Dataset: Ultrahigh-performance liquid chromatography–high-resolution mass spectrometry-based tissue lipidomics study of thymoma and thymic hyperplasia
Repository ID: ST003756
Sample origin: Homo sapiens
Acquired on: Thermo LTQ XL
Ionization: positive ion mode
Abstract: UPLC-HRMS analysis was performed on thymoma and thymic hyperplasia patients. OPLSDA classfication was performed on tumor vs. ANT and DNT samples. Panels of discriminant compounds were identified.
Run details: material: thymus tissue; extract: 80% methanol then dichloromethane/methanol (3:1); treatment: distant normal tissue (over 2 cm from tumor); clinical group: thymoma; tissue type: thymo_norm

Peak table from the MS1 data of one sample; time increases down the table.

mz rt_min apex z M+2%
950.816 16.39 2.4e4 1 -
943.713 16.39 8.3e3 1 -
976.833 16.39 8.3e3 1 -
700.626 16.39 7.2e3 - -
174.128 16.39 5.5e3 - -
471.414 16.39 5.0e3 - -
178.037 16.39 4.7e3 - -
123.091 16.39 4.4e3 - -
102.131 16.39 4.3e3 - -
913.803 16.40 8.7e3 - -
334.112 16.40 4.5e3 - -
799.677 16.42 2.2e4 1 -
429.397 16.42 1.7e4 - -
815.652 16.42 1.4e4 1 -
867.684 16.43 4.0e4 1 -
825.694 16.43 3.9e4 1 14
841.668 16.43 2.4e4 1 -
1144.368 16.43 1.1e4 1 -
429.436 16.43 7.9e3 - -
455.420 16.43 4.6e3 - -
876.792 16.45 3.9e4 1 -
384.366 16.45 1.2e4 - -
797.730 16.45 9.8e3 - -
211.692 16.45 7.8e3 - -
1187.053 16.45 7.5e3 - -
911.790 16.45 5.1e3 - -
339.330 16.47 9.2e3 - -
360.362 16.47 6.2e3 - -
473.395 16.47 5.4e3 - -
205.188 16.47 4.1e3 - -
901.826 16.48 2.8e4 - -
899.736 16.48 2.6e4 1 -
821.768 16.48 1.5e4 - -
1142.366 16.48 9.0e3 1 -
385.359 16.48 7.0e3 - -
930.849 16.48 4.3e3 - -
384.338 16.50 2.0e4 1 -
820.715 16.50 1.6e4 - -
847.733 16.50 1.6e4 - -
873.636 16.50 1.3e4 - -
873.668 16.50 1.2e4 - -
224.950 16.50 1.2e4 - -
966.237 16.50 1.1e4 - -
941.833 16.50 1.0e4 - -
426.321 16.50 8.8e3 - -
241.560 16.50 8.4e3 - -
926.786 16.50 8.2e3 - -
200.081 16.50 7.6e3 - -
102.130 16.50 6.1e3 - -
283.548 16.50 6.0e3 - -
1188.054 16.50 5.7e3 - -
279.094 16.50 4.9e3 - -
100.202 16.51 4.1e4 - -
198.213 16.51 3.7e4 - -
823.745 16.51 2.8e4 - -
200.084 16.51 2.5e4 - -
903.808 16.51 2.4e4 - -
218.196 16.51 2.3e4 - -
224.700 16.51 2.1e4 2 -
916.795 16.51 1.7e4 - -
429.437 16.51 1.5e4 - -
899.859 16.51 1.5e4 - -
942.810 16.51 1.4e4 - -
940.808 16.51 1.3e4 - -
218.446 16.51 1.2e4 - -
384.324 16.51 1.2e4 - -
315.506 16.51 8.5e3 - -
383.335 16.51 7.8e3 - -
221.412 16.51 6.3e3 - -
954.812 16.51 6.2e3 - -
393.291 16.51 6.0e3 - -
429.387 16.51 5.4e3 - -
338.320 16.51 5.3e3 - -
922.718 16.51 5.2e3 - -
944.820 16.51 4.9e3 - -
865.765 16.51 4.6e3 - -
102.981 16.53 5.3e4 - -
899.823 16.53 4.0e4 - -
929.823 16.53 2.3e4 - -
899.707 16.53 2.0e4 - -
881.763 16.53 1.3e4 1 -
872.987 16.53 1.2e4 - -
384.371 16.53 1.0e4 - -
855.749 16.53 1.0e4 - -
242.175 16.53 9.3e3 - -
1043.838 16.53 9.2e3 1 -
200.091 16.53 9.1e3 - -
894.810 16.53 8.7e3 - -
847.811 16.53 8.7e3 - -
910.784 16.53 8.5e3 - -
915.793 16.53 7.8e3 - -
982.879 16.53 7.4e3 - -
176.107 16.53 6.6e3 - -
1032.834 16.53 6.3e3 - -
299.306 16.53 5.1e3 - -
872.830 16.54 5.2e4 1 29
948.800 16.54 4.3e4 1 35
872.709 16.54 3.6e4 1 -
872.935 16.54 1.6e4 - -
872.622 16.54 1.5e4 1 -
338.328 16.54 1.4e4 - -
384.326 16.54 1.4e4 - -
236.113 16.54 1.3e4 - -
872.589 16.54 1.0e4 3 -
898.937 16.54 1.0e4 - -
294.982 16.54 6.9e3 - -
175.163 16.54 5.8e3 - -
103.093 16.56 1.8e4 - -
872.640 16.56 1.4e4 - -
872.944 16.56 1.0e4 - -
943.814 16.56 7.0e3 - -
315.511 16.56 5.9e3 - -
901.774 16.57 2.1e4 - -
200.088 16.57 2.0e4 - -
429.444 16.57 1.2e4 - -
914.788 16.57 1.1e4 - -
174.128 16.57 6.9e3 - -
466.400 16.57 4.2e3 - -
223.149 16.59 9.2e3 - -
384.372 16.59 8.7e3 - -
229.200 16.59 5.9e3 - -
380.316 16.60 8.4e3 - -
976.831 16.60 7.8e3 - -
161.071 16.60 3.8e3 - -
141.113 16.62 6.1e3 - -
881.699 16.62 5.4e3 - -
166.086 16.62 4.7e3 - -
460.268 16.62 4.6e3 - -
983.884 16.62 4.4e3 - -
168.123 16.62 4.2e3 - -
109.076 16.62 4.1e3 - -
138.091 16.62 4.1e3 - -
950.816 16.63 5.6e4 1 -
782.722 16.63 4.9e4 1 15
873.729 16.63 1.8e4 - -
839.710 16.63 7.3e3 - -
385.363 16.63 6.4e3 - -
241.564 16.63 5.2e3 - -
123.091 16.63 4.8e3 - -
256.264 16.63 4.7e3 - -
100.112 16.63 4.2e3 - -
279.093 16.63 3.8e3 - -
895.819 16.63 3.8e3 - -
384.338 16.65 1.9e4 - -
102.130 16.65 8.6e3 - -
102.757 16.65 8.2e3 - -
287.074 16.65 7.2e3 - -
907.713 16.65 7.1e3 - -
423.306 16.65 5.5e3 - -
977.837 16.65 5.3e3 - -
116.107 16.65 4.9e3 - -
914.815 16.66 3.2e4 1 -
912.799 16.66 1.9e4 1 -
940.831 16.66 1.4e4 - -
865.726 16.66 8.5e3 - -
444.424 16.66 7.8e3 - -
891.740 16.66 7.5e3 - -
457.400 16.66 6.7e3 - -
332.331 16.66 5.3e3 - -
471.415 16.66 5.3e3 - -
384.382 16.66 4.9e3 - -
355.369 16.66 4.5e3 - -
945.729 16.68 7.1e3 - -
180.102 16.68 6.4e3 - -
929.756 16.68 6.2e3 - -
198.215 16.69 3.6e4 - -
114.091 16.69 5.9e3 - -
978.848 16.69 5.3e3 - -
172.133 16.69 4.4e3 - -
813.697 16.69 4.4e3 - -
827.711 16.72 2.0e4 1 -
854.729 16.74 2.6e4 1 -
843.685 16.74 1.1e4 1 -
905.825 16.76 2.6e4 - -
874.660 16.76 2.0e4 - -
900.696 16.76 1.6e4 - -
857.759 16.76 1.0e4 - -
212.196 16.76 9.8e3 - -
488.394 16.76 6.8e3 - -
869.701 16.77 2.9e4 - -
875.712 16.77 2.3e4 - -
901.720 16.77 2.1e4 - -
944.828 16.77 1.7e4 1 -
901.676 16.77 1.6e4 - -
901.902 16.77 1.3e4 - -
221.916 16.77 1.0e4 - -
225.149 16.77 1.0e4 - -
218.825 16.77 8.4e3 - -
958.878 16.77 8.2e3 - -
916.805 16.77 7.9e3 - -
892.796 16.77 6.8e3 - -
283.548 16.77 6.2e3 - -
903.841 16.79 3.7e4 - -
218.700 16.79 3.5e4 2 -
225.203 16.79 2.7e4 2 -
429.423 16.79 2.2e4 - -
218.950 16.79 2.1e4 - -
800.335 16.79 1.8e4 - -
874.579 16.79 1.7e4 3 -
874.558 16.79 1.6e4 3 -
